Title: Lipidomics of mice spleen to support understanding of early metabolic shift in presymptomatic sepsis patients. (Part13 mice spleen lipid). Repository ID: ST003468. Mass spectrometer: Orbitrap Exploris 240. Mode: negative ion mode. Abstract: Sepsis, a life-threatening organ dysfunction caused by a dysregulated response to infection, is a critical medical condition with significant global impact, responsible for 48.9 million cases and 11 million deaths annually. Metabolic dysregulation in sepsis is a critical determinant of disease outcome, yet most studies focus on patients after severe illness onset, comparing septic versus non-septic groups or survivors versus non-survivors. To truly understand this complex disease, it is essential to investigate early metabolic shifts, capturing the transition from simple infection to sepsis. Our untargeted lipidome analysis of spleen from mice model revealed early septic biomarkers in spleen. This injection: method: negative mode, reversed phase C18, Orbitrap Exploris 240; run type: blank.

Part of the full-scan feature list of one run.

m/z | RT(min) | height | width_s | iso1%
1057.520 | 8.22 | 5.6e4 | 11 | -
796.597 | 8.23 | 2.3e5 | 10 | -
927.561 | 8.23 | 1.8e5 | 10 | 51
787.575 | 8.23 | 1.1e5 | 9 | -
855.562 | 8.23 | 6.8e4 | 9 | 50
867.597 | 8.23 | 6.2e4 | 7 | -
314.079 | 8.23 | 5.7e4 | 18 | -
797.604 | 8.24 | 3.1e6 | 11 | 49
346.018 | 8.24 | 1.1e5 | 36 | -
1063.537 | 8.24 | 6.1e4 | 11 | 67
933.577 | 8.25 | 1.0e5 | 11 | 43
275.824 | 8.25 | 8.0e4 | 77 | -
618.221 | 8.25 | 7.7e4 | 32 | 42
849.566 | 8.25 | 7.4e4 | 7 | -
866.594 | 8.26 | 1.6e5 | 11 | -
616.224 | 8.26 | 1.0e5 | 26 | -
221.842 | 8.27 | 5.3e5 | 762 | -
220.845 | 8.30 | 6.4e4 | 57 | -
469.781 | 8.50 | 8.3e5 | 4 | -
239.949 | 8.50 | 3.6e5 | 4 | -
352.853 | 8.50 | 2.3e5 | 3 | -
229.874 | 8.50 | 2.0e5 | 748 | -
231.931 | 8.50 | 1.4e5 | 4 | -
227.894 | 8.50 | 1.1e5 | 13 | -
239.903 | 8.50 | 1.0e5 | 121 | -
241.946 | 8.50 | 9.9e4 | 9 | -
342.824 | 8.50 | 7.3e4 | 7 | -
361.889 | 8.51 | 8.1e4 | 5 | -
454.134 | 8.52 | 7.7e4 | 5 | -
339.916 | 8.67 | 9.3e4 | 137 | -
212.911 | 8.70 | 1.0e5 | 3 | -
349.944 | 8.84 | 9.3e4 | 290 | -
709.551 | 8.86 | 1.4e5 | 10 | 47
489.829 | 8.92 | 1.1e5 | 747 | -
205.840 | 9.14 | 7.2e5 | 734 | -
219.863 | 9.15 | 7.1e4 | 13 | -
632.817 | 9.16 | 6.0e4 | 31 | -
638.834 | 9.19 | 1.1e5 | 65 | -
440.889 | 9.20 | 2.7e5 | 594 | -
297.153 | 9.20 | 2.0e5 | 12 | -
316.887 | 9.20 | 8.1e4 | 9 | -
706.821 | 9.20 | 5.7e4 | 56 | -
231.917 | 9.21 | 2.0e5 | 620 | -
570.846 | 9.21 | 1.5e5 | 290 | 16
508.876 | 9.21 | 1.5e5 | 418 | -
421.226 | 9.21 | 1.3e5 | 11 | 30
207.837 | 9.22 | 7.2e5 | 751 | -
215.868 | 9.22 | 5.9e5 | 736 | -
217.866 | 9.22 | 3.5e5 | 735 | -
229.920 | 9.22 | 3.2e5 | 635 | -
248.900 | 9.22 | 1.0e5 | 575 | -
325.184 | 9.23 | 4.2e5 | 14 | 20
576.863 | 9.23 | 1.0e5 | 99 | -
491.359 | 9.23 | 6.8e4 | 11 | -
340.203 | 9.23 | 5.9e4 | 12 | -
209.834 | 9.24 | 2.4e5 | 731 | -
265.148 | 9.24 | 9.3e4 | 11 | -
293.179 | 9.24 | 6.0e4 | 10 | -
312.172 | 9.25 | 7.9e4 | 13 | -
288.936 | 9.27 | 2.3e5 | 761 | -
349.944 | 9.49 | 9.5e4 | 232 | -
341.913 | 9.51 | 1.0e5 | 219 | -
263.852 | 9.84 | 6.0e4 | 37 | -
351.941 | 10.04 | 5.8e4 | 51 | -
305.936 | 10.17 | 1.4e5 | 240 | -
313.968 | 10.17 | 1.4e5 | 244 | -
361.889 | 10.17 | 9.2e4 | 3 | -
297.908 | 10.17 | 5.8e4 | 11 | -
618.786 | 10.29 | 6.0e4 | 135 | -
352.853 | 10.30 | 1.7e5 | 3 | -
212.911 | 10.30 | 1.5e5 | 3 | -
225.799 | 10.30 | 1.2e5 | 3 | -
227.795 | 10.30 | 6.8e4 | 3 | -
294.885 | 10.46 | 1.1e5 | 752 | -
212.911 | 10.56 | 6.5e4 | 6 | -
1104.112 | 10.57 | 1.4e5 | 12 | 87
1116.139 | 10.57 | 8.8e4 | 11 | 82
1026.253 | 10.57 | 6.2e4 | 7 | 72
1025.253 | 10.57 | 5.8e4 | 12 | -
1106.109 | 10.59 | 2.2e5 | 10 | 74
1114.141 | 10.59 | 8.0e4 | 10 | 93
1095.215 | 10.60 | 9.7e4 | 11 | 98
433.871 | 10.88 | 7.1e4 | 224 | -
228.846 | 10.95 | 1.3e5 | 300 | -
356.923 | 11.25 | 5.6e4 | 82 | -
352.854 | 11.34 | 1.4e5 | 3 | -
225.799 | 11.34 | 1.1e5 | 3 | -
212.911 | 11.34 | 1.1e5 | 3 | -
420.841 | 11.34 | 1.0e5 | 4 | -
273.827 | 11.34 | 8.2e4 | 44 | -
482.812 | 11.34 | 6.6e4 | 3 | -
227.796 | 11.34 | 5.9e4 | 5 | -
700.804 | 11.55 | 5.6e4 | 14 | -
339.916 | 11.83 | 9.7e4 | 230 | -
232.764 | 12.00 | 5.7e4 | 65 | -
212.911 | 12.08 | 8.8e4 | 3 | -
212.911 | 12.29 | 8.5e4 | 3 | -
225.798 | 12.29 | 6.1e4 | 13 | -
303.939 | 12.41 | 1.9e5 | 239 | -
554.869 | 12.84 | 5.5e4 | 14 | -
430.860 | 12.94 | 6.3e4 | 42 | -
301.863 | 13.08 | 6.3e4 | 84 | -
339.200 | 13.10 | 2.4e5 | 43 | -
492.109 | 13.13 | 2.6e5 | 30 | -
242.898 | 13.13 | 1.5e5 | 456 | -
299.866 | 13.13 | 1.4e5 | 307 | -
340.203 | 13.15 | 6.5e4 | 19 | -
297.869 | 13.16 | 1.5e5 | 167 | -
244.895 | 13.17 | 1.1e5 | 132 | -
495.108 | 13.17 | 7.2e4 | 22 | -
493.111 | 13.19 | 7.7e4 | 31 | -
259.934 | 13.20 | 1.1e5 | 260 | -
1201.132 | 13.20 | 9.2e4 | 5 | 88
1116.261 | 13.20 | 6.7e4 | 4 | -
387.097 | 13.20 | 5.6e4 | 5 | -
240.059 | 13.20 | 5.5e4 | 40 | -
1180.128 | 13.21 | 7.1e5 | 4 | 80
1178.129 | 13.21 | 4.3e5 | 4 | 107
1101.270 | 13.21 | 4.0e5 | 4 | 65
1190.158 | 13.21 | 3.8e5 | 4 | 71
1099.271 | 13.21 | 3.5e5 | 4 | 96
1169.238 | 13.21 | 3.0e5 | 4 | 95
1188.159 | 13.21 | 2.7e5 | 4 | 105
203.087 | 13.21 | 2.0e5 | 29 | -
1089.242 | 13.21 | 1.2e5 | 5 | 109
1117.263 | 13.21 | 9.8e4 | 3 | 63
1199.188 | 13.21 | 8.7e4 | 4 | 103
1216.103 | 13.21 | 8.1e4 | 5 | 77
201.071 | 13.21 | 6.8e4 | 6 | -
1214.104 | 13.21 | 5.6e4 | 4 | -
202.079 | 13.22 | 7.2e5 | 27 | 12
261.892 | 13.22 | 3.1e5 | 470 | -
494.106 | 13.22 | 2.5e5 | 31 | -
263.889 | 13.22 | 2.3e5 | 321 | -
1167.257 | 13.22 | 1.2e5 | 5 | 87
1198.188 | 13.22 | 7.2e4 | 3 | -
307.897 | 13.22 | 6.1e4 | 37 | -
498.847 | 13.22 | 5.9e4 | 23 | -
297.908 | 13.22 | 5.8e4 | 23 | -
502.137 | 13.24 | 3.6e5 | 26 | 30
606.195 | 13.24 | 1.2e5 | 32 | 46
203.074 | 13.24 | 8.8e4 | 26 | -
565.281 | 13.24 | 6.5e4 | 25 | -
314.078 | 13.24 | 5.6e4 | 18 | -
218.817 | 13.25 | 1.2e5 | 402 | -
456.132 | 13.26 | 6.5e4 | 23 | -
504.135 | 13.27 | 2.4e5 | 26 | -
494.244 | 13.27 | 7.7e4 | 28 | -
496.103 | 13.28 | 9.6e4 | 24 | -
223.886 | 13.28 | 7.6e4 | 37 | -
344.885 | 13.28 | 6.9e4 | 18 | -
445.108 | 13.28 | 5.6e4 | 13 | -
544.184 | 13.29 | 5.9e4 | 25 | -
446.102 | 13.30 | 1.5e5 | 40 | -
608.192 | 13.30 | 1.2e5 | 49 | -
522.195 | 13.30 | 6.6e4 | 33 | -
512.166 | 13.31 | 1.6e5 | 23 | -
501.859 | 13.31 | 6.5e4 | 14 | -
424.911 | 13.31 | 6.4e4 | 48 | -
607.328 | 13.33 | 1.2e5 | 49 | 54
626.252 | 13.33 | 1.0e5 | 37 | -
420.068 | 13.33 | 6.2e4 | 30 | -
617.226 | 13.34 | 8.9e4 | 45 | -
505.137 | 13.34 | 7.1e4 | 26 | -
574.177 | 13.36 | 9.9e4 | 23 | -
609.195 | 13.36 | 6.2e4 | 16 | -
265.886 | 13.36 | 5.6e4 | 33 | -
618.221 | 13.37 | 1.6e5 | 51 | -
271.921 | 13.37 | 1.1e5 | 50 | -
747.384 | 13.38 | 2.5e5 | 3 | 44
757.413 | 13.38 | 1.4e5 | 3 | -
759.411 | 13.38 | 8.3e4 | 3 | -
751.380 | 13.38 | 7.3e4 | 3 | -
346.881 | 13.38 | 6.7e4 | 32 | -
616.224 | 13.39 | 2.1e5 | 56 | -
492.361 | 13.39 | 7.6e4 | 26 | -
609.557 | 13.40 | 2.0e5 | 12 | 41
221.889 | 13.40 | 1.9e5 | 693 | -
514.163 | 13.40 | 5.7e4 | 5 | -
391.887 | 13.42 | 6.5e4 | 47 | -
626.547 | 13.43 | 8.8e4 | 13 | -
599.528 | 13.43 | 8.5e4 | 10 | -
310.931 | 13.44 | 2.8e5 | 305 | -
576.174 | 13.44 | 7.2e4 | 26 | -
619.223 | 13.44 | 6.3e4 | 23 | -
278.908 | 13.44 | 6.2e4 | 28 | -
491.359 | 13.45 | 1.9e5 | 33 | -
416.074 | 13.45 | 1.7e5 | 33 | -
418.071 | 13.45 | 1.6e5 | 33 | -
677.545 | 13.45 | 6.3e4 | 11 | -
692.340 | 13.50 | 1.3e5 | 3 | 39
593.122 | 13.51 | 8.6e4 | 51 | -
644.850 | 13.52 | 7.1e4 | 56 | -
310.905 | 13.52 | 6.9e4 | 100 | -
394.891 | 13.53 | 5.6e4 | 71 | -
444.105 | 13.55 | 1.4e5 | 42 | -
507.121 | 13.55 | 5.7e4 | 10 | -
1120.144 | 13.60 | 6.5e4 | 3 | -
300.902 | 13.62 | 8.7e4 | 166 | -
966.194 | 13.62 | 5.8e4 | 11 | -
1254.148 | 13.63 | 6.0e5 | 4 | 79
1173.289 | 13.63 | 3.5e5 | 3 | 107
1243.259 | 13.63 | 2.1e5 | 4 | 119
1262.179 | 13.63 | 2.1e5 | 4 | -
1190.278 | 13.63 | 1.1e5 | 3 | 88
1277.151 | 13.63 | 1.0e5 | 4 | 81
1163.260 | 13.63 | 8.5e4 | 3 | 115
1276.152 | 13.63 | 7.2e4 | 3 | -
1272.205 | 13.63 | 6.3e4 | 3 | 100
1275.152 | 13.63 | 5.6e4 | 3 | -
1252.149 | 13.64 | 3.4e5 | 4 | 107
1263.178 | 13.64 | 2.9e5 | 5 | 123
1165.260 | 13.64 | 1.3e5 | 3 | 74
1241.276 | 13.64 | 1.2e5 | 4 | 94
581.526 | 13.66 | 5.7e4 | 9 | -
227.491 | 13.84 | 9.6e4 | 3 | -
737.593 | 13.87 | 6.3e4 | 11 | 59
1328.166 | 13.96 | 4.3e5 | 4 | 84
1326.169 | 13.96 | 2.6e5 | 4 | 103
1247.309 | 13.96 | 1.9e5 | 4 | 118
1336.198 | 13.96 | 1.8e5 | 4 | 110
1317.279 | 13.96 | 1.7e5 | 4 | 102
1239.278 | 13.96 | 8.6e4 | 3 | 88
1351.168 | 13.96 | 7.8e4 | 3 | 75
1237.278 | 13.96 | 6.2e4 | 3 | 99
1315.296 | 13.96 | 5.5e4 | 4 | 122
1194.163 | 14.00 | 6.1e4 | 5 | -
654.579 | 14.06 | 6.1e4 | 7 | -
637.588 | 14.07 | 7.8e4 | 8 | -
720.370 | 14.11 | 1.1e5 | 4 | 35
232.915 | 14.22 | 7.4e4 | 223 | -
1402.185 | 14.23 | 3.4e5 | 4 | 82
1400.187 | 14.23 | 1.9e5 | 4 | 129
1412.215 | 14.23 | 1.9e5 | 4 | 72
1321.328 | 14.23 | 1.5e5 | 3 | 116
1410.216 | 14.23 | 1.2e5 | 4 | 102
1391.299 | 14.23 | 1.1e5 | 4 | 91
1313.298 | 14.23 | 7.3e4 | 3 | 76
1340.317 | 14.23 | 6.8e4 | 3 | 52
756.372 | 14.30 | 5.9e4 | 5 | -
581.562 | 14.36 | 6.1e4 | 3 | -
765.624 | 14.37 | 6.0e4 | 8 | -
1465.319 | 14.46 | 7.2e4 | 5 | 98
1476.204 | 14.47 | 1.9e5 | 5 | 92
1485.234 | 14.47 | 1.0e5 | 4 | 89
1474.206 | 14.47 | 9.9e4 | 4 | 125
1484.232 | 14.47 | 6.3e4 | 7 | -
1395.345 | 14.48 | 1.0e5 | 4 | 127
688.263 | 14.53 | 6.7e4 | 57 | -
327.921 | 14.61 | 6.2e4 | 230 | -
748.402 | 14.63 | 8.3e4 | 3 | -
1469.364 | 14.69 | 5.7e4 | 4 | 132
732.307 | 14.82 | 7.1e4 | 48 | -
609.593 | 14.87 | 1.3e5 | 5 | 43
626.584 | 14.87 | 7.3e4 | 3 | -
776.433 | 15.09 | 7.5e4 | 3 | 38
730.310 | 15.20 | 7.3e4 | 56 | -
488.828 | 15.22 | 5.6e4 | 159 | -
768.708 | 15.53 | 6.5e4 | 7 | 53
805.623 | 15.70 | 6.3e4 | 51 | -
504.864 | 15.88 | 6.8e4 | 236 | -
796.739 | 15.92 | 6.4e4 | 9 | 58
878.666 | 16.40 | 5.5e4 | 5 | 49
919.709 | 16.85 | 1.2e5 | 8 | -
877.662 | 16.85 | 7.5e4 | 16 | 75
572.851 | 16.87 | 6.4e4 | 92 | -
582.880 | 16.88 | 1.1e5 | 184 | -
368.889 | 16.88 | 1.1e5 | 301 | -
346.882 | 16.88 | 6.0e4 | 7 | -
491.359 | 16.89 | 1.5e5 | 11 | 40
650.867 | 16.89 | 9.1e4 | 197 | -
329.085 | 16.89 | 6.1e4 | 9 | -
581.526 | 16.89 | 5.7e4 | 6 | -
395.908 | 16.90 | 7.5e4 | 158 | -
718.854 | 16.90 | 6.3e4 | 47 | -
920.711 | 16.92 | 9.1e4 | 9 | -
303.939 | 16.99 | 1.2e5 | 243 | -
305.936 | 17.29 | 7.5e4 | 242 | -
436.877 | 18.06 | 6.4e4 | 297 | -
265.148 | 18.77 | 7.4e4 | 194 | -
377.273 | 18.95 | 1.3e5 | 244 | -
291.200 | 18.99 | 6.9e4 | 53 | -
393.171 | 19.04 | 1.1e5 | 218 | -
312.172 | 19.06 | 7.6e4 | 166 | -
277.184 | 19.14 | 6.9e4 | 148 | -
340.203 | 19.17 | 6.2e4 | 79 | -
230.900 | 19.25 | 6.1e4 | 76 | -
379.156 | 19.34 | 9.6e4 | 220 | -
421.226 | 19.48 | 1.1e5 | 289 | -
364.877 | 19.84 | 7.4e4 | 124 | -
544.185 | 19.86 | 8.5e4 | 108 | -
212.911 | 19.87 | 7.1e4 | 255 | -
498.915 | 19.91 | 5.6e4 | 4 | -
255.922 | 19.95 | 9.0e4 | 178 | -
357.878 | 19.98 | 6.1e4 | 162 | -
298.887 | 20.04 | 8.3e4 | 135 | -
570.837 | 20.19 | 5.9e4 | 59 | -
407.187 | 20.23 | 6.4e4 | 132 | -
394.891 | 20.26 | 7.4e4 | 3 | -
500.852 | 20.28 | 9.4e4 | 76 | -
459.884 | 20.36 | 8.3e4 | 131 | -
325.906 | 20.43 | 5.7e4 | 66 | -
323.909 | 20.45 | 1.3e5 | 166 | -
568.840 | 20.47 | 9.9e4 | 95 | -
432.865 | 20.48 | 7.2e4 | 47 | -
228.903 | 20.51 | 7.4e4 | 190 | -
296.890 | 20.55 | 1.2e5 | 187 | -
663.846 | 20.56 | 8.4e4 | 104 | -
326.188 | 20.67 | 8.2e4 | 266 | -
391.897 | 20.69 | 9.7e4 | 124 | -
469.913 | 20.70 | 1.6e5 | 106 | -
673.874 | 20.73 | 1.0e5 | 74 | -
527.872 | 20.73 | 9.9e4 | 106 | -
265.951 | 20.74 | 2.1e5 | 187 | -
502.850 | 20.74 | 6.0e4 | 24 | -
636.827 | 20.75 | 9.5e4 | 64 | -
401.925 | 20.81 | 1.8e5 | 131 | -
361.872 | 20.82 | 5.6e4 | 106 | -
704.814 | 20.84 | 6.8e4 | 96 | -
595.859 | 20.85 | 1.0e5 | 74 | -
333.938 | 20.86 | 2.3e5 | 123 | -
537.901 | 20.87 | 1.5e5 | 88 | -
204.940 | 20.91 | 5.9e4 | 17 | -
231.932 | 20.93 | 2.1e5 | 199 | -
633.822 | 20.94 | 5.9e4 | 11 | -
367.906 | 20.95 | 2.6e5 | 113 | 18
435.894 | 20.95 | 1.5e5 | 31 | -
240.929 | 20.95 | 1.1e5 | 118 | -
306.919 | 20.96 | 3.8e5 | 175 | -
299.919 | 20.96 | 1.2e5 | 182 | -
571.869 | 20.96 | 7.6e4 | 14 | -
731.833 | 20.96 | 6.5e4 | 75 | -
238.932 | 20.97 | 3.4e5 | 166 | -
442.894 | 20.97 | 2.6e5 | 105 | -
578.869 | 20.97 | 2.6e5 | 68 | -
605.888 | 20.97 | 1.4e5 | 80 | -
308.917 | 20.97 | 1.3e5 | 100 | -
503.881 | 20.97 | 1.2e5 | 93 | -
376.903 | 20.97 | 9.2e4 | 89 | -
799.820 | 20.97 | 6.8e4 | 51 | -
638.824 | 20.97 | 6.3e4 | 16 | -
374.906 | 20.98 | 2.9e5 | 111 | -
646.856 | 20.98 | 2.7e5 | 7 | -
379.931 | 20.98 | 7.6e4 | 7 | -
354.909 | 20.98 | 6.9e4 | 6 | -
243.956 | 20.98 | 6.8e4 | 3 | -
772.801 | 20.98 | 6.8e4 | 11 | -
420.899 | 20.98 | 6.4e4 | 5 | -
311.944 | 20.98 | 5.7e4 | 3 | -
510.881 | 21.00 | 2.4e5 | 94 | -
714.843 | 21.00 | 2.2e5 | 7 | -
782.830 | 21.00 | 1.9e5 | 7 | -
580.866 | 21.00 | 1.1e5 | 6 | -
648.853 | 21.00 | 1.0e5 | 5 | -
512.878 | 21.00 | 1.0e5 | 20 | -
556.874 | 21.00 | 1.0e5 | 5 | -
760.837 | 21.00 | 9.7e4 | 5 | -
621.859 | 21.00 | 9.5e4 | 7 | -
444.891 | 21.00 | 8.5e4 | 79 | -
284.925 | 21.00 | 8.3e4 | 7 | -
526.855 | 21.00 | 7.7e4 | 41 | -
735.840 | 21.00 | 7.0e4 | 10 | -
842.791 | 21.00 | 6.7e4 | 10 | -
809.846 | 21.00 | 6.4e4 | 9 | -
553.873 | 21.00 | 6.2e4 | 10 | -
701.809 | 21.00 | 5.9e4 | 18 | -
784.830 | 21.00 | 5.6e4 | 11 | -
202.079 | 21.01 | 9.7e5 | 9 | 9
249.978 | 21.01 | 5.3e5 | 476 | -
371.901 | 21.01 | 4.3e5 | 10 | -
225.897 | 21.01 | 4.3e5 | 6 | -
439.888 | 21.01 | 4.1e5 | 7 | -
507.876 | 21.01 | 2.8e5 | 7 | -
643.850 | 21.01 | 2.7e5 | 5 | -
711.837 | 21.01 | 2.2e5 | 5 | -
575.863 | 21.01 | 2.1e5 | 8 | -
779.825 | 21.01 | 2.0e5 | 6 | -
850.818 | 21.01 | 1.5e5 | 6 | -
662.831 | 21.01 | 1.3e5 | 6 | -
488.828 | 21.01 | 1.1e5 | 11 | -
1064.811 | 21.01 | 1.0e5 | 7 | -
624.803 | 21.01 | 9.3e4 | 7 | -
692.849 | 21.01 | 8.7e4 | 5 | -
705.820 | 21.01 | 7.9e4 | 6 | -
544.908 | 21.01 | 7.5e4 | 6 | -
841.797 | 21.01 | 7.5e4 | 8 | -
716.841 | 21.01 | 7.4e4 | 9 | -
935.794 | 21.01 | 5.7e4 | 5 | -
216.937 | 21.01 | 5.6e4 | 16 | -
235.926 | 21.02 | 1.0e6 | 9 | -
203.087 | 21.02 | 3.1e5 | 9 | -
702.877 | 21.02 | 2.8e5 | 6 | 32
343.994 | 21.02 | 2.6e5 | 13 | -
838.852 | 21.02 | 1.9e5 | 5 | -
757.831 | 21.02 | 1.7e5 | 5 | -
996.822 | 21.02 | 1.5e5 | 4 | -
918.804 | 21.02 | 1.4e5 | 6 | -
906.840 | 21.02 | 1.4e5 | 5 | -
847.811 | 21.02 | 1.3e5 | 6 | -
205.988 | 21.02 | 1.2e5 | 7 | -
